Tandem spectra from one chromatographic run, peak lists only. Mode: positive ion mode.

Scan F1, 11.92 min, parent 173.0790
| m/z | rel. int. |
|---|---|
| 75.017 | 121 |
| 110.057 | 61 |
| 130.056 | 89 |
| 151.942 | 50 |
| 158.087 | 132 |
| 173.079 | 999 |

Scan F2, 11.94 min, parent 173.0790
| m/z | rel. int. |
|---|---|
| 130.061 | 360 |
| 136.925 | 102 |
| 173.080 | 999 |

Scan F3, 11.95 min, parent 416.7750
| m/z | rel. int. |
|---|---|
| 80.946 | 999 |
| 82.942 | 160 |
| 90.978 | 218 |
| 107.969 | 123 |
| 175.033 | 103 |
| 184.866 | 127 |
| 184.891 | 201 |
| 185.893 | 78 |
| 189.049 | 86 |
| 190.888 | 173 |
| 194.998 | 140 |
| 218.914 | 193 |
| 219.025 | 119 |
| 247.881 | 152 |
| 250.853 | 82 |
| 306.974 | 78 |
| 310.831 | 115 |
| 355.108 | 74 |
| 370.721 | 140 |
| 370.792 | 86 |
| 373.702 | 103 |
| 414.225 | 90 |

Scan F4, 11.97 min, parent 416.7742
| m/z | rel. int. |
|---|---|
| 80.947 | 999 |
| 82.946 | 263 |
| 90.980 | 119 |
| 162.997 | 116 |
| 174.127 | 88 |
| 182.859 | 105 |
| 184.891 | 186 |
| 190.903 | 235 |
| 191.898 | 84 |
| 242.847 | 81 |
| 259.996 | 119 |
| 284.813 | 126 |
| 292.118 | 91 |
| 300.802 | 116 |
| 305.144 | 91 |
| 312.114 | 88 |
| 341.773 | 119 |
| 376.982 | 112 |
| 381.768 | 81 |
| 392.774 | 123 |
| 415.176 | 91 |
| 415.217 | 137 |

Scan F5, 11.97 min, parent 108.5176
| m/z | rel. int. |
|---|---|
| 108.058 | 376 |
| 108.080 | 999 |
| 108.512 | 753 |

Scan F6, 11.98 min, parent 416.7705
| m/z | rel. int. |
|---|---|
| 80.948 | 999 |
| 82.941 | 111 |
| 107.086 | 88 |
| 184.888 | 134 |
| 190.900 | 80 |
| 191.905 | 92 |
| 208.910 | 180 |
| 244.872 | 100 |
| 248.862 | 119 |
| 255.136 | 100 |
| 284.800 | 100 |
| 291.886 | 80 |
| 300.800 | 122 |
| 302.806 | 84 |
| 318.811 | 88 |
| 337.831 | 92 |
| 352.810 | 115 |
| 393.802 | 138 |
| 398.084 | 80 |
| 401.188 | 96 |
| 414.298 | 165 |
| 415.267 | 226 |

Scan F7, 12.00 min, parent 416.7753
| m/z | rel. int. |
|---|---|
| 80.947 | 999 |
| 82.945 | 301 |
| 90.977 | 271 |
| 139.964 | 121 |
| 148.984 | 131 |
| 190.897 | 291 |
| 199.130 | 116 |
| 232.977 | 92 |
| 247.865 | 121 |
| 252.028 | 107 |
| 258.099 | 92 |
| 258.926 | 107 |
| 288.949 | 194 |
| 296.912 | 170 |
| 298.872 | 102 |
| 300.802 | 112 |
| 312.836 | 87 |
| 329.181 | 102 |
| 346.790 | 165 |
| 357.229 | 160 |
| 398.121 | 126 |
| 400.125 | 131 |

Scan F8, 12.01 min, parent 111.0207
| m/z | rel. int. |
|---|---|
| 79.000 | 678 |
| 97.011 | 915 |
| 98.005 | 654 |
| 100.014 | 987 |
| 106.013 | 559 |
| 109.019 | 999 |

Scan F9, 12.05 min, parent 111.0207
| m/z | rel. int. |
|---|---|
| 83.058 | 96 |
| 88.005 | 780 |
| 97.010 | 999 |
| 98.008 | 462 |
| 99.028 | 84 |
| 100.013 | 271 |
| 106.016 | 290 |
| 108.011 | 163 |
| 109.018 | 430 |
| 109.127 | 72 |
| 111.021 | 155 |

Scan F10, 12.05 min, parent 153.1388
| m/z | rel. int. |
|---|---|
| 110.917 | 69 |
| 153.139 | 999 |

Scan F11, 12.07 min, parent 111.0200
| m/z | rel. int. |
|---|---|
| 88.004 | 293 |
| 97.009 | 999 |
| 100.014 | 239 |
| 106.014 | 290 |
| 106.113 | 68 |
| 107.844 | 61 |
| 109.018 | 435 |
| 111.021 | 119 |

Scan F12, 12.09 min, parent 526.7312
| m/z | rel. int. |
|---|---|
| 120.986 | 86 |
| 129.982 | 67 |
| 137.023 | 101 |
| 158.939 | 77 |
| 163.096 | 67 |
| 190.903 | 999 |
| 192.904 | 77 |
| 206.884 | 83 |
| 208.918 | 181 |
| 226.950 | 300 |
| 274.889 | 67 |
| 304.976 | 89 |
| 315.962 | 67 |
| 316.851 | 67 |
| 316.978 | 83 |
| 320.859 | 67 |
| 334.828 | 77 |
| 342.763 | 89 |
| 352.792 | 74 |
| 362.884 | 74 |
| 388.817 | 89 |
| 479.756 | 80 |

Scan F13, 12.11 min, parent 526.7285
| m/z | rel. int. |
|---|---|
| 90.976 | 88 |
| 184.890 | 111 |
| 188.908 | 172 |
| 190.902 | 999 |
| 198.997 | 84 |
| 200.950 | 92 |
| 204.893 | 80 |
| 208.894 | 92 |
| 208.914 | 191 |
| 242.865 | 111 |
| 254.872 | 80 |
| 256.897 | 84 |
| 295.096 | 114 |
| 297.872 | 175 |
| 298.986 | 107 |
| 302.812 | 114 |
| 334.843 | 107 |
| 362.799 | 107 |
| 389.133 | 107 |
| 407.214 | 95 |
| 507.491 | 114 |
| 525.143 | 99 |

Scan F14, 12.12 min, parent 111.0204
| m/z | rel. int. |
|---|---|
| 78.998 | 382 |
| 88.007 | 555 |
| 88.051 | 62 |
| 97.011 | 999 |
| 106.015 | 735 |
| 107.014 | 185 |
| 109.019 | 483 |

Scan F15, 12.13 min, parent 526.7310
| m/z | rel. int. |
|---|---|
| 80.946 | 171 |
| 90.978 | 157 |
| 107.970 | 166 |
| 135.005 | 122 |
| 158.963 | 137 |
| 188.903 | 118 |
| 190.903 | 999 |
| 208.914 | 137 |
| 216.102 | 113 |
| 216.919 | 215 |
| 226.010 | 137 |
| 258.831 | 122 |
| 284.812 | 137 |
| 299.093 | 113 |
| 333.962 | 147 |
| 342.781 | 142 |
| 343.106 | 137 |
| 357.076 | 113 |
| 360.904 | 132 |
| 410.769 | 142 |
| 484.997 | 137 |
| 523.602 | 294 |

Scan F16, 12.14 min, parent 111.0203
| m/z | rel. int. |
|---|---|
| 81.947 | 97 |
| 88.006 | 329 |
| 94.954 | 199 |
| 97.011 | 999 |
| 100.011 | 187 |
| 106.016 | 863 |
| 107.013 | 323 |
| 109.008 | 125 |
| 109.021 | 148 |
| 109.077 | 165 |
| 111.020 | 170 |

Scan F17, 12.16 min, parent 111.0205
| m/z | rel. int. |
|---|---|
| 79.000 | 144 |
| 88.002 | 125 |
| 97.012 | 999 |
| 97.109 | 98 |
| 98.012 | 163 |
| 106.014 | 730 |
| 109.020 | 283 |

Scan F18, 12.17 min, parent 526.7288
| m/z | rel. int. |
|---|---|
| 90.977 | 76 |
| 104.031 | 91 |
| 136.004 | 76 |
| 167.920 | 76 |
| 184.893 | 109 |
| 190.903 | 999 |
| 191.907 | 120 |
| 198.858 | 98 |
| 208.916 | 153 |
| 226.953 | 98 |
| 244.852 | 138 |
| 302.969 | 87 |
| 322.675 | 80 |
| 325.010 | 94 |
| 342.778 | 84 |
| 411.751 | 98 |
| 441.296 | 142 |
| 462.685 | 80 |
| 478.721 | 80 |
| 480.744 | 87 |
| 483.851 | 109 |
| 489.091 | 91 |

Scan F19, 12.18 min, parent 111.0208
| m/z | rel. int. |
|---|---|
| 78.988 | 297 |
| 88.004 | 999 |
| 97.009 | 807 |
| 106.016 | 531 |
| 107.011 | 170 |
| 109.016 | 531 |

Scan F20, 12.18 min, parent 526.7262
| m/z | rel. int. |
|---|---|
| 90.975 | 107 |
| 107.970 | 63 |
| 122.952 | 82 |
| 135.004 | 135 |
| 150.027 | 69 |
| 162.996 | 66 |
| 176.977 | 69 |
| 184.887 | 88 |
| 190.902 | 999 |
| 191.023 | 104 |
| 191.898 | 63 |
| 193.241 | 63 |
| 196.870 | 91 |
| 236.993 | 66 |
| 294.936 | 97 |
| 310.844 | 101 |
| 321.864 | 85 |
| 322.004 | 88 |
| 342.937 | 69 |
| 357.079 | 82 |
| 358.858 | 72 |
| 523.613 | 107 |

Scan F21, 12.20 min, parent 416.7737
| m/z | rel. int. |
|---|---|
| 80.948 | 999 |
| 90.975 | 184 |
| 108.044 | 72 |
| 149.023 | 63 |
| 166.062 | 66 |
| 184.888 | 210 |
| 190.020 | 81 |
| 190.901 | 150 |
| 193.028 | 69 |
| 203.032 | 63 |
| 212.837 | 60 |
| 247.956 | 72 |
| 248.851 | 112 |
| 258.874 | 63 |
| 261.965 | 78 |
| 284.924 | 81 |
| 321.141 | 60 |
| 333.903 | 63 |
| 350.804 | 69 |
| 370.003 | 69 |
| 379.907 | 81 |
| 414.295 | 127 |

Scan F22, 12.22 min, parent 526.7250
| m/z | rel. int. |
|---|---|
| 80.947 | 292 |
| 87.979 | 166 |
| 110.103 | 126 |
| 146.994 | 162 |
| 148.934 | 122 |
| 162.093 | 126 |
| 184.891 | 138 |
| 190.902 | 999 |
| 191.901 | 265 |
| 196.861 | 118 |
| 208.921 | 201 |
| 226.950 | 162 |
| 230.878 | 115 |
| 288.832 | 115 |
| 342.774 | 122 |
| 352.798 | 111 |
| 358.812 | 205 |
| 410.763 | 126 |
| 410.864 | 115 |
| 413.256 | 134 |
| 510.708 | 115 |
| 523.937 | 130 |

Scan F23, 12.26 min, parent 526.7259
| m/z | rel. int. |
|---|---|
| 80.950 | 81 |
| 107.968 | 132 |
| 120.988 | 107 |
| 139.084 | 95 |
| 184.983 | 118 |
| 190.902 | 999 |
| 208.907 | 213 |
| 216.929 | 231 |
| 216.953 | 95 |
| 226.952 | 228 |
| 228.020 | 95 |
| 233.904 | 95 |
| 289.835 | 88 |
| 289.947 | 88 |
| 290.875 | 136 |
| 291.870 | 103 |
| 296.088 | 132 |
| 297.074 | 125 |
| 358.817 | 114 |
| 360.883 | 143 |
| 382.977 | 99 |
| 473.247 | 88 |

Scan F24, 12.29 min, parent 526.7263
| m/z | rel. int. |
|---|---|
| 180.899 | 137 |
| 188.906 | 113 |
| 190.903 | 999 |
| 191.868 | 118 |
| 191.898 | 176 |
| 208.915 | 274 |
| 209.055 | 122 |
| 217.042 | 113 |
| 218.922 | 118 |
| 247.961 | 113 |
| 256.819 | 122 |
| 290.872 | 127 |
| 294.950 | 142 |
| 300.998 | 162 |
| 329.063 | 157 |
| 343.008 | 118 |
| 353.795 | 137 |
| 401.742 | 147 |
| 437.873 | 191 |
| 457.726 | 137 |
| 508.412 | 142 |
| 523.619 | 142 |

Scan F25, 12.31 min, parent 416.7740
| m/z | rel. int. |
|---|---|
| 80.948 | 999 |
| 82.943 | 207 |
| 87.975 | 100 |
| 90.977 | 158 |
| 184.889 | 188 |
| 185.066 | 150 |
| 206.916 | 100 |
| 232.982 | 81 |
| 247.019 | 146 |
| 247.887 | 88 |
| 248.864 | 284 |
| 250.863 | 88 |
| 254.819 | 92 |
| 260.903 | 92 |
| 284.813 | 104 |
| 298.866 | 115 |
| 302.814 | 184 |
| 329.828 | 81 |
| 332.967 | 81 |
| 356.223 | 96 |
| 372.793 | 85 |
| 414.373 | 177 |

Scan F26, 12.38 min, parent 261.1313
| m/z | rel. int. |
|---|---|
| 80.950 | 343 |
| 90.979 | 233 |
| 126.972 | 135 |
| 145.025 | 84 |
| 149.113 | 109 |
| 152.989 | 77 |
| 163.071 | 47 |
| 177.940 | 55 |
| 180.094 | 95 |
| 196.009 | 95 |
| 203.029 | 80 |
| 220.021 | 117 |
| 237.762 | 77 |
| 261.131 | 999 |

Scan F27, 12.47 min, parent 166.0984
| m/z | rel. int. |
|---|---|
| 83.058 | 101 |
| 84.043 | 78 |
| 107.965 | 105 |
| 109.972 | 78 |
| 111.903 | 62 |
| 124.055 | 94 |
| 124.087 | 816 |
| 125.085 | 74 |
| 148.064 | 78 |
| 166.099 | 999 |

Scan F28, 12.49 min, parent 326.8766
| m/z | rel. int. |
|---|---|
| 90.977 | 681 |
| 126.972 | 114 |
| 158.962 | 999 |
| 190.894 | 123 |
| 192.871 | 127 |
| 206.891 | 119 |
| 210.886 | 207 |
| 220.866 | 131 |
| 228.891 | 267 |
| 233.901 | 529 |
| 241.130 | 110 |
| 243.885 | 190 |
| 260.949 | 119 |
| 261.890 | 423 |
| 263.890 | 110 |
| 279.908 | 292 |
| 284.826 | 190 |
| 284.908 | 127 |
| 285.874 | 114 |
| 289.963 | 114 |
| 302.918 | 123 |
| 325.185 | 140 |

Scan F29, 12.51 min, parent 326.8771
| m/z | rel. int. |
|---|---|
| 88.119 | 101 |
| 90.977 | 999 |
| 135.001 | 90 |
| 147.017 | 116 |
| 156.876 | 119 |
| 158.940 | 119 |
| 158.963 | 268 |
| 186.996 | 130 |
| 190.905 | 156 |
| 233.900 | 322 |
| 235.897 | 181 |
| 238.881 | 130 |
| 243.885 | 214 |
| 256.797 | 105 |
| 261.907 | 105 |
| 262.897 | 268 |
| 263.892 | 170 |
| 279.905 | 214 |
| 284.919 | 94 |
| 286.904 | 130 |
| 302.756 | 98 |
| 325.162 | 105 |

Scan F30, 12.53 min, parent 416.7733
| m/z | rel. int. |
|---|---|
| 80.948 | 999 |
| 82.944 | 316 |
| 107.969 | 100 |
| 185.894 | 124 |
| 190.901 | 174 |
| 252.100 | 92 |
| 267.046 | 89 |
| 284.817 | 100 |
| 290.950 | 89 |
| 294.988 | 149 |
| 299.189 | 89 |
| 300.813 | 85 |
| 303.801 | 96 |
| 305.808 | 92 |
| 310.845 | 107 |
| 347.945 | 96 |
| 370.791 | 149 |
| 371.894 | 107 |
| 378.939 | 89 |
| 398.061 | 110 |
| 414.285 | 103 |
| 414.327 | 114 |

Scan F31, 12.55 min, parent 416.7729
| m/z | rel. int. |
|---|---|
| 80.947 | 999 |
| 82.944 | 270 |
| 107.966 | 102 |
| 184.886 | 172 |
| 185.887 | 94 |
| 187.039 | 74 |
| 190.012 | 71 |
| 190.900 | 212 |
| 223.889 | 90 |
| 230.969 | 118 |
| 242.856 | 71 |
| 248.857 | 86 |
| 262.034 | 74 |
| 283.124 | 102 |
| 298.969 | 71 |
| 302.804 | 74 |
| 320.767 | 86 |
| 347.998 | 98 |
| 354.062 | 98 |
| 376.067 | 121 |
| 378.082 | 82 |
| 415.252 | 106 |

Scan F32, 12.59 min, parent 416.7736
| m/z | rel. int. |
|---|---|
| 80.948 | 999 |
| 82.946 | 322 |
| 90.973 | 138 |
| 107.966 | 248 |
| 162.993 | 163 |
| 190.902 | 386 |
| 208.909 | 184 |
| 244.047 | 103 |
| 245.994 | 113 |
| 247.885 | 99 |
| 248.864 | 135 |
| 249.867 | 117 |
| 250.854 | 181 |
| 252.976 | 120 |
| 277.022 | 106 |
| 283.241 | 120 |
| 284.809 | 128 |
| 288.837 | 110 |
| 303.810 | 99 |
| 328.820 | 99 |
| 368.781 | 99 |
| 414.296 | 117 |

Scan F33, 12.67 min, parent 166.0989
| m/z | rel. int. |
|---|---|
| 83.060 | 73 |
| 107.060 | 61 |
| 109.087 | 64 |
| 120.976 | 125 |
| 122.981 | 71 |
| 123.089 | 59 |
| 124.088 | 999 |
| 125.080 | 152 |
| 138.090 | 49 |
| 148.099 | 71 |
| 149.087 | 56 |
| 166.099 | 979 |

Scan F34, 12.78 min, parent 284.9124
| m/z | rel. int. |
|---|---|
| 80.948 | 173 |
| 82.944 | 134 |
| 90.976 | 430 |
| 116.980 | 168 |
| 145.984 | 173 |
| 150.931 | 124 |
| 168.038 | 351 |
| 216.923 | 999 |
| 218.923 | 356 |
| 223.897 | 168 |
| 230.998 | 119 |
| 233.898 | 307 |
| 234.859 | 153 |
| 235.906 | 124 |
| 240.878 | 139 |
| 243.186 | 109 |
| 244.065 | 114 |
| 252.897 | 114 |
| 260.954 | 114 |
| 261.898 | 648 |
| 279.905 | 163 |
| 283.119 | 114 |

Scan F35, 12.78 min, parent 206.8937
| m/z | rel. int. |
|---|---|
| 80.947 | 999 |
| 82.945 | 87 |
| 107.064 | 87 |
| 110.071 | 73 |
| 119.976 | 82 |
| 138.980 | 100 |
| 189.127 | 128 |
| 193.968 | 55 |

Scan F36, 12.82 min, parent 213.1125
| m/z | rel. int. |
|---|---|
| 142.936 | 49 |
| 153.066 | 90 |
| 174.098 | 65 |
| 213.111 | 999 |

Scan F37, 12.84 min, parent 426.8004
| m/z | rel. int. |
|---|---|
| 80.948 | 444 |
| 82.945 | 847 |
| 90.977 | 999 |
| 138.911 | 272 |
| 151.014 | 303 |
| 168.043 | 293 |
| 170.963 | 303 |
| 181.000 | 232 |
| 184.892 | 232 |
| 190.904 | 252 |
| 208.985 | 313 |
| 216.926 | 464 |
| 220.902 | 283 |
| 256.819 | 353 |
| 258.886 | 272 |
| 262.948 | 333 |
| 298.028 | 222 |
| 301.279 | 333 |
| 326.330 | 293 |
| 341.168 | 242 |
| 344.971 | 222 |
| 425.280 | 716 |

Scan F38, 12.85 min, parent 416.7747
| m/z | rel. int. |
|---|---|
| 80.947 | 999 |
| 82.943 | 160 |
| 89.060 | 111 |
| 90.978 | 280 |
| 132.990 | 86 |
| 138.910 | 107 |
| 163.001 | 132 |
| 181.057 | 132 |
| 184.889 | 189 |
| 190.911 | 329 |
| 247.980 | 140 |
| 248.971 | 115 |
| 249.091 | 103 |
| 280.981 | 107 |
| 296.990 | 90 |
| 313.115 | 90 |
| 372.892 | 90 |
| 414.118 | 99 |
| 414.271 | 95 |
| 414.338 | 132 |
| 414.376 | 115 |
| 415.136 | 156 |

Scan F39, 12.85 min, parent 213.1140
| m/z | rel. int. |
|---|---|
| 145.079 | 61 |
| 192.985 | 47 |
| 213.114 | 999 |

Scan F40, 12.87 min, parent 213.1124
| m/z | rel. int. |
|---|---|
| 130.089 | 76 |
| 172.064 | 88 |
| 179.095 | 98 |
| 213.113 | 999 |

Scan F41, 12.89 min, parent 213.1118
| m/z | rel. int. |
|---|---|
| 129.048 | 64 |
| 130.090 | 75 |
| 173.087 | 92 |
| 213.113 | 999 |

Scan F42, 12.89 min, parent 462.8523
| m/z | rel. int. |
|---|---|
| 82.944 | 125 |
| 90.984 | 112 |
| 158.960 | 428 |
| 163.000 | 93 |
| 175.955 | 112 |
| 177.015 | 93 |
| 184.889 | 177 |
| 226.953 | 999 |
| 230.964 | 98 |
| 234.979 | 139 |
| 291.912 | 181 |
| 294.934 | 246 |
| 307.825 | 102 |
| 327.001 | 102 |
| 342.762 | 112 |
| 359.924 | 121 |
| 386.780 | 102 |
| 392.888 | 102 |
| 419.004 | 112 |
| 419.107 | 153 |
| 461.264 | 116 |
| 461.293 | 112 |

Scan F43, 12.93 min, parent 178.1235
| m/z | rel. int. |
|---|---|
| 105.988 | 51 |
| 119.051 | 89 |
| 135.928 | 139 |
| 138.080 | 38 |
| 171.947 | 42 |
| 178.124 | 999 |

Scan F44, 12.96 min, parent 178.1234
| m/z | rel. int. |
|---|---|
| 119.051 | 93 |
| 120.044 | 75 |
| 122.072 | 75 |
| 131.061 | 58 |
| 132.083 | 77 |
| 138.904 | 44 |
| 160.085 | 42 |
| 178.125 | 999 |

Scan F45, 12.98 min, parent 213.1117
| m/z | rel. int. |
|---|---|
| 173.093 | 94 |
| 176.224 | 103 |
| 213.113 | 999 |

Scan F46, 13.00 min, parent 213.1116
| m/z | rel. int. |
|---|---|
| 174.108 | 96 |
| 195.129 | 72 |
| 198.100 | 82 |
| 213.114 | 999 |

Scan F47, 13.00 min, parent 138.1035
| m/z | rel. int. |
|---|---|
| 80.949 | 95 |
| 96.044 | 195 |
| 96.069 | 130 |
| 138.105 | 999 |

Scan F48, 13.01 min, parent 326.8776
| m/z | rel. int. |
|---|---|
| 80.945 | 93 |
| 90.977 | 999 |
| 126.968 | 56 |
| 135.003 | 68 |
| 158.965 | 892 |
| 159.967 | 77 |
| 184.890 | 105 |
| 188.953 | 58 |
| 190.901 | 210 |
| 216.924 | 72 |
| 217.890 | 75 |
| 228.898 | 72 |
| 229.108 | 72 |
| 243.877 | 135 |
| 245.883 | 89 |
| 251.907 | 82 |
| 261.896 | 259 |
| 266.994 | 84 |
| 279.905 | 269 |
| 284.906 | 110 |
| 286.904 | 89 |
| 288.120 | 58 |

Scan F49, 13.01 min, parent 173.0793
| m/z | rel. int. |
|---|---|
| 118.968 | 34 |
| 130.061 | 144 |
| 131.083 | 40 |
| 132.054 | 57 |
| 173.078 | 999 |

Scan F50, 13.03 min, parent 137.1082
| m/z | rel. int. |
|---|---|
| 116.972 | 82 |
| 117.960 | 41 |
| 137.105 | 999 |

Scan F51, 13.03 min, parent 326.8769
| m/z | rel. int. |
|---|---|
| 80.948 | 196 |
| 90.976 | 652 |
| 115.076 | 93 |
| 158.965 | 999 |
| 162.900 | 69 |
| 174.017 | 103 |
| 190.897 | 207 |
| 210.889 | 64 |
| 216.890 | 101 |
| 218.920 | 64 |
| 226.122 | 95 |
| 228.892 | 74 |
| 251.897 | 69 |
| 258.886 | 114 |
| 260.834 | 80 |
| 261.901 | 199 |
| 262.895 | 95 |
| 268.970 | 87 |
| 279.904 | 85 |
| 281.911 | 119 |
| 284.883 | 85 |
| 291.082 | 69 |

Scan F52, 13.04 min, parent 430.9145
| m/z | rel. int. |
|---|---|
| 80.950 | 201 |
| 90.976 | 621 |
| 158.959 | 270 |
| 160.962 | 104 |
| 184.892 | 239 |
| 197.011 | 108 |
| 204.985 | 166 |
| 206.889 | 185 |
| 226.952 | 999 |
| 231.084 | 116 |
| 260.814 | 100 |
| 294.936 | 150 |
| 296.859 | 154 |
| 314.935 | 123 |
| 321.132 | 174 |
| 324.894 | 100 |
| 357.797 | 127 |
| 362.921 | 177 |
| 385.881 | 112 |
| 428.759 | 135 |
| 428.952 | 127 |
| 429.327 | 224 |

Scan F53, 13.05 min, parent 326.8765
| m/z | rel. int. |
|---|---|
| 80.947 | 159 |
| 90.977 | 885 |
| 158.965 | 999 |
| 190.899 | 260 |
| 201.011 | 85 |
| 202.208 | 70 |
| 216.923 | 116 |
| 220.869 | 120 |
| 221.881 | 70 |
| 233.904 | 203 |
| 243.016 | 59 |
| 256.885 | 61 |
| 258.883 | 89 |
| 261.891 | 220 |
| 262.892 | 74 |
| 279.910 | 111 |
| 281.908 | 157 |
| 283.159 | 63 |
| 283.874 | 61 |
| 286.909 | 70 |
| 286.989 | 61 |
| 317.940 | 59 |

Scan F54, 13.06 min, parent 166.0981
| m/z | rel. int. |
|---|---|
| 80.953 | 123 |
| 84.019 | 49 |
| 121.974 | 67 |
| 124.088 | 150 |
| 147.089 | 67 |
| 148.117 | 74 |
| 150.065 | 61 |
| 166.100 | 999 |

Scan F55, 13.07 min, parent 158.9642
| m/z | rel. int. |
|---|---|
| 90.976 | 999 |
| 112.078 | 113 |
| 116.971 | 50 |

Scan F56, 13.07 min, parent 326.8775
| m/z | rel. int. |
|---|---|
| 80.947 | 211 |
| 90.976 | 999 |
| 106.950 | 119 |
| 158.817 | 143 |
| 158.964 | 736 |
| 185.882 | 155 |
| 190.916 | 115 |
| 198.952 | 107 |
| 216.925 | 159 |
| 233.901 | 378 |
| 235.896 | 123 |
| 243.883 | 243 |
| 244.965 | 151 |
| 261.893 | 613 |
| 261.921 | 131 |
| 262.900 | 175 |
| 263.895 | 155 |
| 265.884 | 111 |
| 279.901 | 199 |
| 281.903 | 235 |
| 284.825 | 199 |
| 325.237 | 119 |

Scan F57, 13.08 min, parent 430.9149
| m/z | rel. int. |
|---|---|
| 80.948 | 190 |
| 132.985 | 104 |
| 138.903 | 90 |
| 158.963 | 424 |
| 159.001 | 115 |
| 200.864 | 101 |
| 206.890 | 111 |
| 208.888 | 147 |
| 216.929 | 140 |
| 220.862 | 111 |
| 226.833 | 140 |
| 226.953 | 999 |
| 272.957 | 104 |
| 296.866 | 151 |
| 336.771 | 129 |
| 340.947 | 101 |
| 363.942 | 115 |
| 387.745 | 111 |
| 387.861 | 155 |
| 388.965 | 93 |
| 429.268 | 97 |
| 429.308 | 155 |

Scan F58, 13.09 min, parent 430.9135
| m/z | rel. int. |
|---|---|
| 90.976 | 165 |
| 133.979 | 92 |
| 151.075 | 103 |
| 158.968 | 511 |
| 159.967 | 99 |
| 163.004 | 107 |
| 182.879 | 99 |
| 216.927 | 114 |
| 226.953 | 999 |
| 284.828 | 136 |
| 294.913 | 95 |
| 294.940 | 88 |
| 295.098 | 140 |
| 296.982 | 92 |
| 306.003 | 84 |
| 320.883 | 99 |
| 342.768 | 132 |
| 360.970 | 118 |
| 362.935 | 114 |
| 428.219 | 95 |
| 428.314 | 132 |
| 429.204 | 103 |

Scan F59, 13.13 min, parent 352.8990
| m/z | rel. int. |
|---|---|
| 80.949 | 302 |
| 90.977 | 536 |
| 107.968 | 101 |
| 142.919 | 156 |
| 148.088 | 128 |
| 158.929 | 110 |
| 158.967 | 335 |
| 159.968 | 211 |
| 175.128 | 156 |
| 187.990 | 92 |
| 200.869 | 101 |
| 204.983 | 96 |
| 216.921 | 568 |
| 217.928 | 179 |
| 218.913 | 247 |
| 226.953 | 999 |
| 256.125 | 110 |
| 271.841 | 165 |
| 284.816 | 151 |
| 294.097 | 110 |
| 330.816 | 128 |
| 351.164 | 96 |

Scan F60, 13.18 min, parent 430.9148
| m/z | rel. int. |
|---|---|
| 90.976 | 412 |
| 107.969 | 89 |
| 128.065 | 97 |
| 135.004 | 128 |
| 158.965 | 571 |
| 161.018 | 86 |
| 162.999 | 82 |
| 184.890 | 167 |
| 196.864 | 105 |
| 216.922 | 288 |
| 220.867 | 93 |
| 226.948 | 999 |
| 260.941 | 113 |
| 262.948 | 89 |
| 264.844 | 86 |
| 291.927 | 86 |
| 312.198 | 120 |
| 315.986 | 101 |
| 341.147 | 124 |
| 361.964 | 82 |
| 362.932 | 210 |
| 382.860 | 229 |

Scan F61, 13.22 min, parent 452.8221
| m/z | rel. int. |
|---|---|
| 80.943 | 253 |
| 90.975 | 257 |
| 120.979 | 164 |
| 138.909 | 89 |
| 148.937 | 207 |
| 158.959 | 148 |
| 184.888 | 101 |
| 198.969 | 118 |
| 206.893 | 105 |
| 216.923 | 999 |
| 217.762 | 118 |
| 218.918 | 110 |
| 226.948 | 443 |
| 284.814 | 126 |
| 290.161 | 114 |
| 326.949 | 126 |
| 347.743 | 114 |
| 385.139 | 89 |
| 391.785 | 93 |
| 405.020 | 93 |
| 414.960 | 122 |
| 451.217 | 101 |

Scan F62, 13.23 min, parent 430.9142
| m/z | rel. int. |
|---|---|
| 90.978 | 659 |
| 110.094 | 112 |
| 120.084 | 77 |
| 121.099 | 84 |
| 135.006 | 95 |
| 158.966 | 431 |
| 191.911 | 102 |
| 192.067 | 74 |
| 196.863 | 77 |
| 200.962 | 116 |
| 216.915 | 81 |
| 226.905 | 102 |
| 226.950 | 999 |
| 238.925 | 130 |
| 294.949 | 98 |
| 295.077 | 109 |
| 362.938 | 84 |
| 388.096 | 98 |
| 390.869 | 81 |
| 428.310 | 77 |
| 429.301 | 158 |
| 429.322 | 119 |

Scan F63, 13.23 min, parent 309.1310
| m/z | rel. int. |
|---|---|
| 80.947 | 268 |
| 82.946 | 192 |
| 90.977 | 126 |
| 138.907 | 81 |
| 140.903 | 144 |
| 140.958 | 83 |
| 190.907 | 78 |
| 224.037 | 83 |
| 226.954 | 35 |
| 237.116 | 40 |
| 239.990 | 61 |
| 243.020 | 53 |
| 266.988 | 101 |
| 284.793 | 46 |
| 299.965 | 48 |
| 307.022 | 51 |
| 307.265 | 83 |
| 309.132 | 999 |

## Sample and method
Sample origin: Mus musculus
Acquired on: maXis
Preparation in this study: Tissue and fecal extracts in solvent, with extraction solvent blanks, pooled QC and dilution series; LC-MS on a maXis QTOF.
Project: CalTech murine model autism study
Keywords: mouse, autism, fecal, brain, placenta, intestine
